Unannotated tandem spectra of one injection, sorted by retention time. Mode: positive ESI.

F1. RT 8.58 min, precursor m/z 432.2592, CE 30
mass	int
70.8953	69.2
109.5700	77.4
134.6388	68.6
171.8732	100.0
206.4821	67.5

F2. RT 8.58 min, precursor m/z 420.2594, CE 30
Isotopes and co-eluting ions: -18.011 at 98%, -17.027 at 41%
mass	int
68.9734	97.6
106.6657	90.3
209.5602	89.0
238.0446	100.0

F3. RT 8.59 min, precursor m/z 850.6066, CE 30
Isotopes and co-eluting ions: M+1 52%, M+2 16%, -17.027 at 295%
mass	int
124.9988	2.4
184.0732	100.0
218.8070	2.1
299.0622	2.0
355.0721	4.1
561.0250	2.1
676.4996	2.1
792.5583	3.7

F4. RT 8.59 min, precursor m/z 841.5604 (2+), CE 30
mass	int
153.1935	4.3
184.0732	100.0
282.0421	4.1
299.7689	3.9
669.4764	4.4
1338.0570	4.9

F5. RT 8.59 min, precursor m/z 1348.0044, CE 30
mass	int
143.5514	3.8
149.7411	4.3
184.0733	100.0
346.6261	3.8
406.8441	3.9
780.5549	9.9

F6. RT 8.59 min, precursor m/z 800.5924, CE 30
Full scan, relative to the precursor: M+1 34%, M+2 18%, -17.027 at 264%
mass	int
119.5957	3.6
134.2576	3.6
184.0732	100.0

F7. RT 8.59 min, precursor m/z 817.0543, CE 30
mass	int
86.0966	19.8
146.9814	41.8
184.0733	100.0
362.2886	6.1
611.4977	8.5
632.4749	12.5
633.4767	42.4
634.4775	7.6
757.4753	17.3

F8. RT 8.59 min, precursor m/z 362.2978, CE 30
mass	int
97.0648	53.9
99.0440	86.4
102.0912	100.0
162.8294	51.5
302.1957	79.2
337.7615	61.8
340.3205	89.6

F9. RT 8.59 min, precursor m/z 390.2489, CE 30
mass	int
61.3963	15.6
78.0922	14.5
84.6292	15.1
88.7184	17.2
89.3144	14.4
101.5759	13.3
118.4019	12.6
149.0231	100.0
302.4913	14.5

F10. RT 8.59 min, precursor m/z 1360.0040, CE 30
mass	int
184.0732	100.0
330.2758	2.7
741.2629	2.9
792.5583	9.7
934.1533	3.1
961.9547	3.0
1144.3395	3.1
1320.2245	2.7

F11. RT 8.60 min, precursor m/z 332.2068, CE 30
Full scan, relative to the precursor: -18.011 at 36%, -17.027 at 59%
mass	int
59.0890	82.9
78.1635	78.4
85.7370	75.8
109.4692	83.5
146.0652	82.2
219.6804	100.0
229.6878	90.0
298.5403	84.8

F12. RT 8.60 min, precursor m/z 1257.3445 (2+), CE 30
mass	int
184.0738	100.0
193.6595	37.5
195.5009	40.9
251.2712	37.6
830.1425	38.7
986.8981	41.8
1683.5917	48.0

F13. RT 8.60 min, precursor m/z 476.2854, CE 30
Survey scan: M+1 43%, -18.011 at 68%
mass	int
76.4670	74.6
82.0540	74.2
112.5714	73.4
179.3908	81.2
184.1046	100.0

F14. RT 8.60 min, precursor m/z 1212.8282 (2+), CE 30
mass	int
169.3956	20.9
180.5426	21.0
184.0737	100.0
213.6772	19.1
229.1708	22.5
236.6487	21.3
252.3849	19.1
380.6934	21.5
669.4935	33.8
979.8401	22.0
988.7352	22.0
1446.4286	22.8
2130.8464	25.4
2407.3457	26.9

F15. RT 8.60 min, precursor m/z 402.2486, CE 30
mass	int
74.0572	89.2
85.2012	83.6
85.7146	93.1
104.4614	77.9
138.5633	78.2
179.5497	90.8
187.7600	91.9
205.0728	96.8
296.3402	100.0

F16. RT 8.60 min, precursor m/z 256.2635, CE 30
mass	int
74.9769	17.0
92.6986	22.4
116.4712	18.7
133.3692	19.8
256.2626	100.0

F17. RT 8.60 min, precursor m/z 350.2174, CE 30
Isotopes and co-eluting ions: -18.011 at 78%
mass	int
61.7028	83.8
131.4645	82.1
159.1632	88.6
239.6528	77.1
282.9668	78.9
318.6872	100.0

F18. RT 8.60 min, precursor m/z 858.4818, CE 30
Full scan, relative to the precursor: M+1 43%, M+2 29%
mass	int
119.0852	38.8
176.1724	4.4
184.0731	100.0
185.0771	13.6
273.8057	4.6
310.9764	4.3
427.2485	24.2
670.9333	4.7

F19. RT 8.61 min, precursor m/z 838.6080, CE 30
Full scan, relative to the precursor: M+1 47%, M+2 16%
mass	int
184.0732	100.0
185.0764	2.9
522.2857	1.8
780.5472	5.7

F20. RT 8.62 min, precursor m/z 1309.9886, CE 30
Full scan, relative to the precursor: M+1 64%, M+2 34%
mass	int
184.0733	100.0
224.1591	3.1
511.7697	3.5
695.5808	3.5
742.5402	10.5

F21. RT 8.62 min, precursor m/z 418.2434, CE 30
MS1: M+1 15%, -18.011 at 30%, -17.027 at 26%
mass	int
78.3897	83.3
87.0558	70.1
115.7776	87.6
140.5619	73.6
258.4873	83.1
280.8072	71.6
399.0900	100.0

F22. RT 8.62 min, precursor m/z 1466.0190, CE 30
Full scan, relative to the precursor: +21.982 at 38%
mass	int
159.8668	3.1
184.0732	100.0
223.2696	3.8
232.8349	2.9
304.1671	2.7
437.3093	3.0
512.9349	3.5
636.4706	3.6
693.1736	3.0
742.5433	3.3
1257.7004	3.2

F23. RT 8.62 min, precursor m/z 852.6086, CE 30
mass	int
95.0859	1.7
105.0702	1.1
107.0851	2.2
119.0854	1.5
121.1018	2.2
146.9817	51.5
184.0732	14.9
185.0759	3.1
239.8445	1.1
363.2904	3.4
487.2198	2.8
557.6537	1.3
647.5043	8.4
669.4850	100.0
669.6334	2.1
670.4863	12.2
793.4752	21.8
794.4853	2.2

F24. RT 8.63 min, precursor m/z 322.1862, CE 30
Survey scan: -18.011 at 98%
mass	int
67.5503	67.3
79.1192	76.1
101.0577	88.2
111.0801	89.4
134.5901	69.9
144.7945	100.0
164.7388	83.8
281.9566	76.9

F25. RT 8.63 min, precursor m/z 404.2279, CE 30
mass	int
63.0215	86.2
75.9177	69.4
88.1118	98.8
110.0042	100.0
394.6842	79.8

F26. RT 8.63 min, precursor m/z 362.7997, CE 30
mass	int
85.9508	52.1
99.0443	100.0
113.0602	79.6
345.0559	60.4

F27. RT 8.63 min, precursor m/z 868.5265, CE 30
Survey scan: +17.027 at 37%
mass	int
184.0740	100.0
344.1292	34.3
510.1872	40.0
809.4517	51.5

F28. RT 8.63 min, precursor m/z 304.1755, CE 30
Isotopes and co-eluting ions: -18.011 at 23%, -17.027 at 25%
mass	int
52.3542	84.4
54.5109	90.4
69.7110	100.0
73.1716	90.1
86.9396	100.0
185.2144	92.9

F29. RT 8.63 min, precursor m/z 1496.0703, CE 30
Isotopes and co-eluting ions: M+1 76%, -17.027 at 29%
mass	int
184.0733	100.0
185.0773	6.2
618.2476	1.6
742.5424	2.4
743.5468	2.2
754.5375	2.5
1007.1082	1.6

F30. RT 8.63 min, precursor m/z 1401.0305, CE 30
mass	int
147.5503	23.0
184.0726	100.0
185.0767	21.5
190.6974	19.7
222.5087	23.8

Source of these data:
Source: Caenorhabditis elegans
Instrument: Thermo Orbitrap ID-X Tribrid
Study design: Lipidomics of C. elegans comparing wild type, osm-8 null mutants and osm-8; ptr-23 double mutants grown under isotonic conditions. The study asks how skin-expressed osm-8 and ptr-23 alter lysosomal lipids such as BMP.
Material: whole worms (day 1 adults)
Medium: NGM plates with OP50, 51 mM NaCl
Time: day 1 adult
Genotype: wild type
Method: positive mode lipidomics, C18
Project: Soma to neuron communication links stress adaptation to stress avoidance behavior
